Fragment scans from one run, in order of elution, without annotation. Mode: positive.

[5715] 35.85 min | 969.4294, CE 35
mz: [511.0703, 599.0436, 625.0920, 641.1090, 643.2772, 681.0721, 837.1099, 870.5884, 945.3723, 951.3547]
height: [40, 50, 40, 87, 43, 32, 34, 37, 100, 89]

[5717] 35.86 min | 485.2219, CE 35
mz: [143.1638, 144.0292, 146.9973, 160.9587, 320.9345, 321.9871, 339.0129, 340.0496, 468.2672, 469.2819]
height: [7, 96, 5, 100, 5, 4, 9, 5, 13, 7]

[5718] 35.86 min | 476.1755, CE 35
mz: [147.0384, 165.0349, 189.1131, 207.1233, 279.0682, 295.0136, 309.0644, 326.2711, 326.9004, 344.1248]
height: [47, 56, 21, 25, 100, 15, 23, 23, 25, 21]

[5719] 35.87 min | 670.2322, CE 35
mz: [219.0199, 243.2619, 376.1226, 426.4026, 502.3601, 596.8276, 633.4155, 650.9048, 651.6451, 652.4201]
height: [39, 44, 39, 43, 41, 48, 92, 41, 100, 86]

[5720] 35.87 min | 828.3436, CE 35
mz: [506.2518, 565.3373, 566.2619, 602.2281, 650.6865, 747.3199, 787.5555, 805.6497, 810.2547, 811.0224]
height: [50, 67, 59, 49, 57, 52, 63, 100, 89, 75]

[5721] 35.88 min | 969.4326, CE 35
mz: [351.0410, 510.9280, 633.3101, 643.1155, 704.7560, 788.3153, 793.4017, 908.9498, 925.2006, 950.3486]
height: [77, 23, 94, 56, 28, 32, 39, 41, 78, 100]

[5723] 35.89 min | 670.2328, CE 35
mz: [365.2179, 442.3527, 506.5087, 508.1077, 541.8146, 626.5745, 642.6729, 651.5245, 652.2448, 653.3530]
height: [39, 42, 85, 57, 100, 97, 55, 86, 67, 44]

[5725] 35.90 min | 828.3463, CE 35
mz: [382.1157, 502.2311, 519.4796, 689.5054, 696.2801, 707.2412, 748.2798, 785.6416, 795.4631, 810.4164]
height: [29, 38, 25, 29, 22, 26, 42, 60, 27, 100]

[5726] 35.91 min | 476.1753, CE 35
mz: [147.0306, 164.9829, 189.0307, 206.9894, 243.1628, 261.0788, 279.1072, 308.9156, 312.0789, 326.8428]
height: [62, 77, 33, 32, 18, 17, 100, 38, 23, 46]

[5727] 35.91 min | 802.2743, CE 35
mz: [288.2858, 541.4054, 569.6842, 599.7701, 610.4226, 688.1180, 689.2990, 766.4456, 777.3082, 784.6580]
height: [45, 34, 51, 56, 37, 100, 94, 40, 85, 36]

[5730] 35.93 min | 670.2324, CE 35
mz: [344.7312, 357.0956, 439.4869, 442.3762, 508.4290, 536.0092, 542.3371, 598.9620, 651.1442, 652.1954]
height: [38, 18, 32, 20, 42, 20, 30, 22, 51, 100]

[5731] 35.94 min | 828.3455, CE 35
mz: [390.4392, 555.0921, 660.3499, 695.4058, 707.3110, 763.0530, 773.0189, 779.2809, 795.8973, 810.3519]
height: [66, 54, 46, 72, 96, 95, 51, 100, 62, 79]

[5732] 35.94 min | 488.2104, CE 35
mz: [142.9779, 144.0841, 145.1152, 152.0291, 160.9460, 162.0668, 327.1379, 365.1914, 469.2832, 470.3199]
height: [6, 98, 23, 7, 100, 43, 11, 7, 12, 21]

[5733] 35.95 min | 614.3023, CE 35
mz: [287.1609, 288.1195, 449.0637, 450.1487, 451.2975, 452.2484, 481.4433, 591.5573, 595.4702, 596.2073]
height: [27, 16, 28, 48, 92, 100, 13, 16, 28, 37]

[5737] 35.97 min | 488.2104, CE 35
mz: [144.0845, 145.0698, 152.0205, 161.0250, 162.1265, 341.2660, 365.2032, 407.2725, 469.5132, 470.3675]
height: [100, 31, 8, 82, 46, 10, 13, 11, 22, 39]

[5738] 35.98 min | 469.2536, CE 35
mz: [142.9863, 143.9998, 161.0605, 305.1339, 425.1831, 451.1958]
height: [5, 100, 80, 5, 6, 5]

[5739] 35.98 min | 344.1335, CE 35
mz: [146.9509, 147.9718, 164.9908, 165.9748, 180.0343, 181.9740, 309.0100]
height: [65, 10, 100, 14, 12, 8, 16]

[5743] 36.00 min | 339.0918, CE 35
mz: [159.1282, 162.9405, 176.9819, 260.9791, 293.2741, 303.1765, 305.2087, 307.0779, 320.1740, 321.2134]
height: [13, 8, 37, 9, 9, 16, 9, 10, 19, 100]

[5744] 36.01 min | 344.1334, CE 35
mz: [146.9533, 147.9840, 165.0055, 166.0953, 180.0083, 181.9668, 308.9428, 309.9582]
height: [63, 11, 100, 17, 12, 8, 15, 4]

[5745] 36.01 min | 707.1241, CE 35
mz: [315.0318, 363.1025, 381.1320, 542.9756, 545.1699]
height: [4, 9, 100, 13, 4]

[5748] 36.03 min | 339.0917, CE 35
mz: [159.1183, 163.0726, 177.0102, 218.2444, 256.1896, 260.8936, 293.3445, 303.3592, 311.0732, 321.2407]
height: [15, 16, 72, 12, 11, 13, 12, 26, 25, 100]

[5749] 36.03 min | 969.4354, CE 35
mz: [510.2122, 522.3088, 525.4836, 641.0024, 643.9727, 646.7728, 783.8027, 793.2170, 895.2962, 952.5828]
height: [89, 59, 25, 100, 43, 35, 97, 94, 44, 62]

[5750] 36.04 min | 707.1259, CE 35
mz: [260.9845, 363.0336, 381.0562, 542.9797, 545.1249]
height: [4, 11, 100, 12, 5]

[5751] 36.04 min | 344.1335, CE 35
mz: [146.9598, 148.0609, 165.0030, 166.0676, 179.9971, 181.9635, 309.0173, 309.9979]
height: [65, 15, 100, 20, 12, 7, 15, 5]

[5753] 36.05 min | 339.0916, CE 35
mz: [158.9052, 163.0488, 177.0331, 257.0764, 279.0765, 292.1530, 303.2089, 320.3804, 321.1799, 322.3174]
height: [22, 17, 61, 11, 20, 12, 11, 30, 100, 18]

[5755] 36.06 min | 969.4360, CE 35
mz: [480.2058, 526.7100, 598.5690, 644.1389, 666.3210, 674.1739, 757.6840, 823.6221, 850.7067, 951.7162]
height: [48, 39, 63, 39, 47, 67, 41, 69, 73, 100]

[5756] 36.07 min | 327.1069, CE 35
mz: [133.1196, 215.1404, 233.1302, 250.9919, 269.1899, 270.0490, 271.0437, 281.1951, 299.2704, 309.1241]
height: [21, 33, 29, 85, 45, 64, 19, 34, 41, 100]

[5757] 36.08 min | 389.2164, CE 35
mz: [173.0721, 191.1566, 209.1133, 227.0547, 371.1313]
height: [5, 30, 15, 100, 9]

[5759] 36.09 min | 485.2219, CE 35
mz: [143.0904, 144.0797, 147.0410, 161.0184, 322.9319, 325.0100, 340.1733, 341.1027, 469.1281, 478.1737]
height: [9, 91, 10, 100, 6, 4, 5, 6, 38, 9]

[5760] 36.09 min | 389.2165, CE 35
mz: [163.0446, 173.0315, 191.1443, 209.1078, 227.0723, 371.0795]
height: [6, 10, 33, 18, 100, 12]

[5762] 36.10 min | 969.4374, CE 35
mz: [294.0490, 308.2126, 539.9891, 644.0964, 776.4327, 853.0059, 875.6972, 917.1183, 925.2797, 952.0895]
height: [35, 30, 42, 92, 40, 37, 38, 81, 32, 100]

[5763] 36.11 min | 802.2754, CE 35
mz: [308.9968, 559.0891, 626.2548, 689.1830, 693.1016, 736.3572, 758.7200, 759.3530, 783.8735, 784.4991]
height: [32, 35, 65, 76, 42, 100, 28, 33, 66, 39]

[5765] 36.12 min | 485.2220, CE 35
mz: [144.9893, 146.9565, 163.0451, 302.9148, 305.1311, 308.8731, 320.2325, 321.0015, 338.8954, 466.9238]
height: [9, 51, 20, 9, 29, 48, 19, 93, 100, 10]

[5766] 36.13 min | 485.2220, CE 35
mz: [144.1302, 161.0585, 321.3766, 322.8376, 339.8714, 341.0828, 443.2867, 467.6981, 469.1330, 477.8538]
height: [97, 100, 11, 11, 13, 10, 13, 10, 49, 9]

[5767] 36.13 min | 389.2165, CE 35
mz: [163.1506, 173.1121, 191.1301, 209.0235, 227.0184, 345.1196, 371.2053]
height: [4, 6, 26, 16, 100, 4, 9]

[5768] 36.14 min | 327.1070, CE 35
mz: [153.0333, 164.9367, 215.1066, 233.1008, 251.0440, 269.2137, 270.1747, 297.2289, 299.1706, 308.8857]
height: [18, 26, 34, 51, 50, 38, 72, 19, 52, 100]

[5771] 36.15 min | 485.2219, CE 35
mz: [144.9353, 146.9545, 163.0199, 302.9095, 305.1063, 309.0227, 319.9137, 320.8507, 322.8828, 338.8577]
height: [9, 43, 19, 9, 34, 34, 15, 100, 10, 100]

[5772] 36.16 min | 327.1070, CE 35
mz: [132.9055, 165.0262, 175.0032, 214.8776, 233.0231, 251.0263, 269.2330, 270.1367, 298.9784, 309.2127]
height: [12, 30, 10, 44, 35, 46, 13, 59, 100, 67]

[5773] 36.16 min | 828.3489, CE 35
mz: [402.4418, 417.1787, 503.2432, 665.2430, 676.3267, 687.7200, 696.4336, 745.5759, 798.2123, 811.3828]
height: [20, 28, 31, 22, 19, 18, 34, 17, 19, 100]

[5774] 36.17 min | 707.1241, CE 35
mz: [363.0120, 381.0748, 543.1238, 544.9899]
height: [10, 100, 13, 5]

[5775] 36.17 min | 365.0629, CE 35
mz: [130.0737, 189.0624, 201.0032, 202.1749, 203.0221, 217.0126, 274.9354, 307.3393, 346.2465, 347.1247]
height: [13, 24, 100, 40, 40, 17, 18, 22, 64, 84]

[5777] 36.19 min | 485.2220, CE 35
mz: [145.0099, 146.9045, 162.8684, 305.0498, 308.3859, 308.9993, 320.2151, 320.9778, 322.8212, 338.9808]
height: [10, 51, 20, 38, 16, 28, 22, 100, 10, 92]

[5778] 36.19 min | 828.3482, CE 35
mz: [503.0004, 523.3824, 649.2654, 674.5987, 738.9246, 762.4020, 796.9975, 810.5677, 811.3937, 812.8049]
height: [65, 33, 30, 31, 37, 32, 51, 48, 100, 46]

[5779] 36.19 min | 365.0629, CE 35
mz: [171.0279, 201.0122, 202.2067, 203.0612, 275.0134, 305.1416, 307.2010, 318.9984, 346.1971, 347.1859]
height: [16, 76, 35, 17, 16, 21, 15, 19, 99, 100]

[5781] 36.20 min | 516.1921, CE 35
mz: [231.0244, 292.2296, 310.3730, 389.0208, 406.9735, 424.8896, 429.2280, 443.1678, 472.2737, 498.4225]
height: [32, 23, 31, 14, 39, 43, 17, 48, 100, 37]

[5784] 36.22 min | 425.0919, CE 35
mz: [231.1061, 262.2711, 302.9653, 337.2324, 343.0494, 352.1535, 379.0936, 388.9783, 406.3202, 407.1154]
height: [21, 20, 33, 72, 39, 60, 23, 31, 52, 100]

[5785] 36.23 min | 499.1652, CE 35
mz: [173.2010, 191.1226, 291.2000, 365.1279, 412.2702, 480.2208, 481.3138, 489.8527]
height: [18, 100, 6, 5, 5, 7, 14, 6]

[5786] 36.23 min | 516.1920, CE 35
mz: [230.9335, 304.8159, 310.2488, 388.7411, 406.9487, 424.7809, 428.2527, 443.3477, 455.3738, 472.3923]
height: [15, 26, 20, 21, 58, 43, 15, 27, 15, 100]

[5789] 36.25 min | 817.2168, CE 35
mz: [287.0769]
height: [100]

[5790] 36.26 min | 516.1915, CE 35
mz: [230.9970, 248.9385, 302.9473, 304.8925, 389.0342, 406.3629, 407.0675, 424.2306, 424.9561, 472.3276]
height: [47, 26, 22, 65, 57, 17, 86, 23, 100, 31]

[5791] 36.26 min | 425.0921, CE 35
mz: [230.9917, 248.8955, 262.1171, 303.0182, 337.1235, 343.0529, 352.1314, 389.1448, 406.2821, 407.1691]
height: [27, 22, 20, 32, 52, 52, 48, 46, 64, 100]

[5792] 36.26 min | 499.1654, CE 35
mz: [173.1514, 191.1629, 291.1949, 365.1362, 463.2139, 480.3461, 481.4361]
height: [22, 100, 7, 4, 5, 5, 9]

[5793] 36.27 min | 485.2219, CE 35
mz: [144.0043, 146.9393, 160.9552, 320.8781, 322.0692, 323.0016, 325.2432, 335.0034, 340.0851, 469.2052]
height: [31, 19, 16, 16, 18, 30, 100, 29, 16, 24]

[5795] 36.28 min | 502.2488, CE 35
mz: [466.3846, 484.2834]
height: [26, 100]

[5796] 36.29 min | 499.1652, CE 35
mz: [173.0454, 191.1119, 291.1118, 365.2031, 463.3389, 481.0991, 491.5380]
height: [36, 100, 10, 4, 5, 18, 4]

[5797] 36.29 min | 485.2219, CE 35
mz: [147.0435, 161.1024, 275.2321, 322.6880, 325.2662, 335.0663, 338.8354, 339.7631, 340.8969, 469.4417]
height: [13, 10, 12, 9, 100, 34, 9, 12, 14, 28]

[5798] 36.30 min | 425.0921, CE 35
mz: [230.9890, 249.0177, 262.2104, 303.3122, 337.1251, 352.1782, 379.2273, 389.0348, 406.4563, 407.0856]
height: [28, 14, 15, 15, 35, 34, 14, 47, 48, 100]

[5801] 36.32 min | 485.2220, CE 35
mz: [146.9999, 162.9656, 320.8394, 321.9688, 335.1657, 338.8567, 339.8646, 467.1988, 468.2829, 476.5765]
height: [85, 27, 100, 54, 24, 93, 18, 27, 61, 17]

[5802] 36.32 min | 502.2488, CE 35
mz: [466.2157, 484.2181]
height: [28, 100]

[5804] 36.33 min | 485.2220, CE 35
mz: [143.9566, 309.0573, 322.1499, 325.2784, 335.2496, 339.9581, 427.0739, 441.1368, 443.2539, 469.4151]
height: [7, 6, 16, 100, 44, 7, 13, 7, 12, 30]

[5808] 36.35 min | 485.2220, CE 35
mz: [146.9729, 307.9724, 320.9485, 322.0309, 323.9694, 335.0633, 339.0927, 339.9588, 409.7776, 468.3233]
height: [20, 23, 27, 20, 23, 17, 29, 33, 18, 100]

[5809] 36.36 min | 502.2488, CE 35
mz: [466.1606, 484.1640, 485.3619]
height: [29, 100, 4]

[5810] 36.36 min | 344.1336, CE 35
mz: [146.9608, 164.9637, 180.0584, 181.9714, 309.0089]
height: [66, 100, 9, 7, 18]

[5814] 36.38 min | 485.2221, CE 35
mz: [306.2242, 308.1409, 320.8331, 322.0914, 324.0560, 333.0931, 335.1169, 338.9853, 467.2167, 468.2375]
height: [40, 53, 100, 42, 44, 42, 87, 98, 62, 89]

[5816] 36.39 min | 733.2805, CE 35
mz: [244.1168, 313.2169, 331.2480, 463.4193, 584.3329, 601.4462, 676.3878, 716.3378]
height: [7, 18, 32, 22, 4, 8, 11, 100]

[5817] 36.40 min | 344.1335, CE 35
mz: [147.0221, 164.9523, 180.0250, 181.8963, 309.0700]
height: [62, 100, 9, 8, 16]

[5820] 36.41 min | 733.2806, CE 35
mz: [244.0987, 271.1580, 313.1796, 331.2410, 463.3098, 601.3401, 676.4201, 716.3116]
height: [7, 4, 15, 31, 22, 11, 9, 100]

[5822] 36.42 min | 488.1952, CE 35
mz: [323.2187, 325.2184, 326.1107, 335.2069, 341.2127, 359.1039, 413.3145, 444.3241, 469.7179, 470.3923]
height: [22, 21, 40, 27, 100, 20, 17, 19, 23, 76]

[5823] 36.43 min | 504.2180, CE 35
mz: [335.1784, 375.2783, 454.8081, 467.4793, 468.3840, 469.3389, 475.4079, 485.2749, 486.2275, 487.1958]
height: [40, 12, 10, 27, 17, 14, 10, 29, 100, 12]

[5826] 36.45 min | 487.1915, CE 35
mz: [145.0251, 274.2135, 323.1984, 326.3441, 335.1202, 341.1552, 359.1877, 413.1682, 469.2965, 470.2657]
height: [18, 24, 37, 46, 31, 100, 32, 23, 36, 94]

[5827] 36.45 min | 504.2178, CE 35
mz: [335.1005, 336.2412, 365.0042, 375.4364, 468.3488, 480.0191, 485.5215, 486.2973, 487.1131, 494.8229]
height: [18, 11, 8, 12, 22, 13, 27, 100, 13, 12]

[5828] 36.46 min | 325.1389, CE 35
mz: [191.0658, 268.2087, 269.2083, 307.1184]
height: [13, 16, 4, 100]

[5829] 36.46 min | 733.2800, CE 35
mz: [244.1991, 270.9989, 313.2424, 331.3350, 463.3090, 584.1740, 601.3774, 676.3693, 715.3649, 716.4708]
height: [8, 7, 14, 34, 30, 4, 14, 10, 5, 100]

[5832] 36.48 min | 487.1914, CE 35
mz: [274.2480, 323.1658, 325.2388, 326.2247, 341.1749, 359.1250, 413.2231, 441.8536, 452.2054, 470.3411]
height: [13, 30, 22, 38, 61, 24, 12, 8, 8, 100]

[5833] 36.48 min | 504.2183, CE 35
mz: [263.9692, 335.1039, 336.2880, 373.2399, 467.1801, 468.3434, 485.3050, 486.2445, 487.2748, 491.5316]
height: [20, 64, 25, 20, 27, 22, 30, 100, 27, 18]

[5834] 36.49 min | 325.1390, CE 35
mz: [191.0689, 268.1861, 269.2025, 307.1366]
height: [13, 19, 4, 100]

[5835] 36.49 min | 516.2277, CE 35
mz: [231.0486, 248.9268, 283.1851, 302.8605, 304.9050, 336.8751, 389.1801, 407.0825, 424.2963, 424.9639]
height: [51, 23, 28, 16, 51, 24, 42, 75, 17, 100]

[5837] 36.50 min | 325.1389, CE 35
mz: [191.0663, 268.1429, 269.1438, 307.1351]
height: [13, 18, 4, 100]

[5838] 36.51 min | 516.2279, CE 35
mz: [231.0498, 248.7815, 283.0707, 302.9488, 305.1055, 337.0385, 389.0757, 406.3770, 407.0803, 424.9368]
height: [45, 29, 28, 15, 38, 23, 42, 15, 72, 100]

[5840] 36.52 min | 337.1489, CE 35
mz: [163.1245, 181.0753, 277.0981, 283.1691, 291.1210, 294.2185, 307.3249, 319.1700, 320.1222, 327.9623]
height: [5, 7, 11, 10, 6, 8, 6, 100, 8, 7]

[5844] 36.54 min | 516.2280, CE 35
mz: [230.9996, 249.0353, 283.1622, 302.9860, 304.8632, 336.9991, 388.9318, 406.3552, 407.0219, 424.9091]
height: [44, 24, 22, 12, 57, 14, 44, 24, 63, 100]

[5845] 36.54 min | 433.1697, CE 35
mz: [139.0652, 157.0536, 167.0748, 231.0045, 271.0997, 276.8989, 373.1585, 397.1992, 414.4057, 415.2077]
height: [40, 22, 29, 23, 28, 22, 78, 29, 35, 100]

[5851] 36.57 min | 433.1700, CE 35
mz: [139.1452, 167.0059, 173.0618, 184.9933, 230.9527, 271.0781, 276.8932, 373.2164, 397.1944, 415.1812]
height: [55, 31, 28, 32, 29, 32, 35, 79, 48, 100]

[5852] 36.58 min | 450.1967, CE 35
mz: [167.0372, 276.9071, 287.0607, 373.2571, 379.0974, 397.1605, 414.9837, 431.2841, 432.3922, 433.2215]
height: [80, 13, 31, 30, 15, 84, 100, 22, 43, 79]

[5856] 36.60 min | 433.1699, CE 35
mz: [139.0712, 157.0511, 167.0529, 184.9084, 231.0196, 276.8456, 373.1286, 397.0680, 414.3867, 415.2519]
height: [48, 23, 27, 35, 25, 26, 79, 51, 32, 100]

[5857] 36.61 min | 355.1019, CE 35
mz: [144.9577, 162.9916, 192.9752, 337.1656]
height: [4, 100, 34, 9]

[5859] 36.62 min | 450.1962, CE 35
mz: [167.0894, 287.1476, 288.1617, 373.2545, 379.0807, 397.2036, 415.2924, 431.3607, 432.2762, 432.9930]
height: [91, 25, 10, 26, 15, 59, 63, 27, 33, 100]

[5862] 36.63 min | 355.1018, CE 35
mz: [162.9755, 192.9991, 337.1274]
height: [100, 30, 7]

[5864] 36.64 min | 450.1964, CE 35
mz: [167.0801, 287.1354, 288.1853, 373.1861, 379.1638, 397.2458, 415.0424, 431.2505, 432.1598, 432.9709]
height: [74, 24, 16, 30, 15, 54, 80, 18, 21, 100]

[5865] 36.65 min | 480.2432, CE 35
mz: [295.0081, 317.2070, 318.0934, 361.1721, 403.2089, 461.3302, 462.2546, 463.2796, 470.9176]
height: [6, 57, 100, 4, 11, 7, 14, 5, 4]

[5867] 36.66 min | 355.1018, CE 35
mz: [163.0045, 193.0718, 337.1537]
height: [100, 28, 8]

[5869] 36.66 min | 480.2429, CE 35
mz: [295.0072, 317.2033, 318.2342, 349.1606, 361.1556, 403.1779, 434.2038, 461.1593, 462.2794, 463.3679]
height: [8, 44, 100, 5, 15, 16, 6, 5, 21, 8]

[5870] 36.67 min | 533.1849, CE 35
mz: [192.9056, 285.1753, 325.1626, 370.2602, 371.1498, 401.2292, 461.2881, 487.5562, 514.4500, 515.3041]
height: [24, 68, 83, 52, 24, 34, 28, 30, 77, 100]

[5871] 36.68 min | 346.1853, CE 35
mz: [131.0265, 133.0901, 138.0510, 149.1244, 154.9632, 172.9220, 174.0912, 325.2188, 327.9944, 333.9160]
height: [53, 16, 26, 63, 10, 20, 14, 100, 75, 61]

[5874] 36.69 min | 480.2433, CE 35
mz: [295.0297, 317.1626, 318.1375, 349.1889, 361.1837, 403.1665, 434.2344, 461.2535, 462.1621, 463.3062]
height: [8, 29, 100, 9, 12, 19, 12, 6, 20, 19]

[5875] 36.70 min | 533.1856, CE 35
mz: [193.0642, 285.0567, 325.0953, 356.2322, 370.1939, 371.1357, 377.2970, 443.0362, 514.2759, 515.3032]
height: [59, 44, 47, 39, 27, 23, 22, 22, 44, 100]

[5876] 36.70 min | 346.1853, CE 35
mz: [131.0287, 133.0683, 138.1009, 149.1440, 172.9526, 174.0604, 316.1763, 325.1715, 328.1083, 333.9057]
height: [41, 13, 30, 53, 20, 22, 14, 100, 65, 53]

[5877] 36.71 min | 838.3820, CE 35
mz: [658.4510, 681.6141, 709.4794, 776.5181, 793.5074, 803.6254, 804.5952, 810.4939, 820.4470, 821.5161]
height: [10, 10, 22, 15, 68, 12, 19, 90, 68, 100]

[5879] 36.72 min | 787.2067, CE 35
mz: [287.1061]
height: [100]

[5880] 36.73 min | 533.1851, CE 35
mz: [193.0897, 285.2232, 307.0202, 325.1188, 326.3141, 357.4036, 377.1370, 473.0993, 514.3111, 515.2421]
height: [88, 64, 23, 42, 26, 32, 22, 30, 55, 100]

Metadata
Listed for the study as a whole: Petroselinum crispum, blank sample
Acquired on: LTQ-FT (Thermo Fisher Scientific)
Sample: cultivar: Paramount; organism: Petroselinum crispum; treatment: cultivation shelf grown; tissue: shoot
Data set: LC-MS analysis of parsley
Repository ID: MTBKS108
